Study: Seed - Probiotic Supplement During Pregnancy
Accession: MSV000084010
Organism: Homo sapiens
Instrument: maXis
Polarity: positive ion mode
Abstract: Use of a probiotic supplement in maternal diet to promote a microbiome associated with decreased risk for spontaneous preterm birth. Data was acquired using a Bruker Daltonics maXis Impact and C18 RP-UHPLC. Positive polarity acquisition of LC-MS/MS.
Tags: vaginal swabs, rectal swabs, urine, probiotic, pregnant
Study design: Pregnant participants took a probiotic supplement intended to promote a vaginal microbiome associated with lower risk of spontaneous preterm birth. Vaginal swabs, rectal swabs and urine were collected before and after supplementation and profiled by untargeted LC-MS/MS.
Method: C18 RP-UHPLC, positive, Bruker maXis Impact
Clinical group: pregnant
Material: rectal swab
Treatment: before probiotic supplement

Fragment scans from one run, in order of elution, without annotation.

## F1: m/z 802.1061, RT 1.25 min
181.083	10000
182.088	1255
183.098	2012
644.012	472

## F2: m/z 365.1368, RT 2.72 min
181.051	257
305.157	4744
306.160	889
347.164	231
363.162	10000
365.137	2013

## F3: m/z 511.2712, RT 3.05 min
167.071	652
213.043	928
231.053	914
233.080	546
249.068	1035
265.101	567
265.142	1624
267.157	6514
268.162	1219
271.116	2289
283.149	716
335.149	695
337.104	2864
338.108	673
339.176	936
509.224	1056
511.269	10000

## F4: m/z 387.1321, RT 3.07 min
139.007	517
151.006	286
153.023	463
157.017	420
175.028	306
177.021	554
195.032	4885
196.035	385
209.150	259
213.043	10000
214.048	557
229.014	206
231.053	8940
232.056	816
249.064	2710
254.067	242
385.225	215
387.131	387

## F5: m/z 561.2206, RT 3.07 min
167.069	458
195.034	350
213.043	6201
214.046	414
217.081	222
231.053	7456
232.059	873
233.076	228
249.065	4932
250.067	587
289.060	622
337.104	1260
365.125	207
387.132	10000
388.136	1343
389.137	638
405.143	213
559.188	224

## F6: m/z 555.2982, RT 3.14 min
163.072	413
181.048	577
213.082	324
235.083	337
249.115	485
267.156	2284
268.158	392
283.158	354
307.121	421
309.143	695
309.169	687
310.135	350
311.144	489
311.180	518
337.103	1366
339.156	341
352.151	329
413.118	320
415.125	775
555.298	10000

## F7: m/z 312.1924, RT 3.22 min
71.086	1288
99.079	602
105.033	2751
107.048	6484
108.051	671
123.055	2271
133.065	616
141.065	591
149.059	4451
150.064	556
150.091	581
165.107	501
169.084	807
207.149	1433
233.127	2742
251.138	9189
252.141	1895
275.141	837
276.147	652
293.148	10000
294.152	1904
295.209	687

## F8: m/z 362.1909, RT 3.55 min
121.064	1102
125.054	1053
139.114	1126
161.063	1283
177.053	932
227.058	1731
228.067	1138
263.079	1211
314.241	1489
362.192	10000

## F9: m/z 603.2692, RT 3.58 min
209.049	217
227.059	3906
228.062	476
233.076	301
245.070	4998
246.074	502
263.080	3640
264.084	403
395.205	332
415.164	10000
416.167	2072
417.168	411
433.176	312

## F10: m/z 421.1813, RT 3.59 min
117.070	937
145.065	4243
155.060	1028
167.070	4788
168.074	928
173.060	10000
174.064	1083
187.074	1148
190.062	4526
191.066	932
203.069	1799
205.087	8872
206.089	1506
217.087	6104
218.087	1639
233.077	8076
235.097	1056
251.090	955
315.088	1392
330.110	1249
383.164	2585
384.167	1355

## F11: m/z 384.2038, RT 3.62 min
133.084	879
185.046	458
268.157	426
381.224	432
382.224	506
384.205	10000

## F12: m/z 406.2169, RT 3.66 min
89.060	335
133.085	184
166.090	175
181.049	145
231.085	155
233.070	248
234.070	152
277.091	159
382.191	164
391.206	159
403.208	339
403.712	284
404.224	225
406.216	10000

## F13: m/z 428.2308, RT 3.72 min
89.059	351
111.080	124
133.084	211
151.038	139
161.065	132
232.072	327
251.086	157
312.108	132
425.220	477
425.723	441
426.230	271
426.271	156
428.230	10000

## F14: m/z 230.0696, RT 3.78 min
77.037	1151
95.048	764
100.989	602
105.033	10000
106.036	468
117.001	941
145.016	683
147.982	796
149.060	5073
160.991	7246
163.026	548
179.001	5010
197.012	5742
215.021	2817

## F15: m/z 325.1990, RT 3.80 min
81.069	442
121.062	442
121.100	510
125.058	382
135.076	336
257.104	357
305.175	349
323.146	1028
323.182	1466
323.233	387
325.197	10000

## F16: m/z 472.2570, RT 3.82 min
89.058	349
140.073	187
153.089	277
154.121	292
249.144	185
261.107	351
269.130	204
281.049	275
283.087	503
299.059	318
301.093	374
317.068	261
351.199	223
451.277	187
469.249	448
469.280	566
469.746	507
470.269	408
472.257	10000

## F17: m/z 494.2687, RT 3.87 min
207.053	145
299.102	140
337.103	173
473.267	138
491.224	327
491.764	185
492.257	165
494.269	10000

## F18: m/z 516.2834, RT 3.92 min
109.101	598
119.085	443
121.105	277
123.081	645
127.036	457
133.100	630
135.116	1689
137.094	638
151.144	285
152.109	299
175.148	1203
193.158	1985
194.162	396
209.154	353
211.170	1992
212.173	792
305.136	591
333.055	429
513.774	285
516.282	10000

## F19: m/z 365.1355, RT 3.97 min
249.111	1572
346.235	1854
347.184	2641
349.198	3366
363.176	5683
363.208	4960
365.138	10000

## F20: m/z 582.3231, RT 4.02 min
221.150	129
237.113	222
241.073	134
251.158	157
273.112	142
325.197	142
335.184	178
337.104	269
354.099	152
365.148	224
366.152	144
367.205	347
579.329	379
582.322	10000

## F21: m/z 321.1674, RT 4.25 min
138.054	1967
139.060	614
152.069	955
194.117	997
201.129	537
202.116	614
278.212	1032
288.193	537
304.226	914
306.207	10000
319.181	690
321.165	3606

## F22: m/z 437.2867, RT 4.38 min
135.078	539
181.047	562
417.261	614
419.278	815
421.282	442
434.227	453
435.238	3757
435.268	4343
437.285	10000

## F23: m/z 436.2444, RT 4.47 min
114.065	9927
152.067	2146
229.138	1717
249.111	1867
377.244	1792
418.266	1512
419.278	6587
420.285	1754
433.252	8602
434.222	2520
434.267	3098
436.240	10000

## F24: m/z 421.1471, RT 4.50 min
105.033	387
107.085	858
109.063	420
119.085	448
123.079	401
125.097	602
225.076	387
404.250	480
419.240	3132
421.145	10000

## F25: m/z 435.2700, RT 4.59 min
213.111	275
237.108	303
261.107	403
319.153	1688
335.186	589
377.231	443
417.265	400
433.214	1364
433.259	2267
435.271	10000

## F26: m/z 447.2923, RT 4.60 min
125.098	392
170.117	422
197.014	657
251.085	383
251.123	481
261.110	932
289.107	437
291.157	397
309.173	500
335.182	1089
349.204	446
393.214	574
445.216	717
445.257	599
445.308	422
447.291	10000

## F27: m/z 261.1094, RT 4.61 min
214.214	1236
261.109	10000

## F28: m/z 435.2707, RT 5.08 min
123.054	356
139.053	259
141.062	554
149.134	216
234.080	205
333.211	254
433.258	3945
435.271	10000

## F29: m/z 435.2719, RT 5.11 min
121.100	315
139.050	289
141.066	285
317.171	266
319.184	380
333.198	260
361.200	292
375.217	448
377.230	250
416.316	282
419.245	269
419.289	360
433.155	302
433.223	743
433.262	1982
435.271	10000

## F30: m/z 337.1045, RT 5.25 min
109.102	550
317.207	712
318.215	337
335.183	10000
335.216	3894
337.108	1632
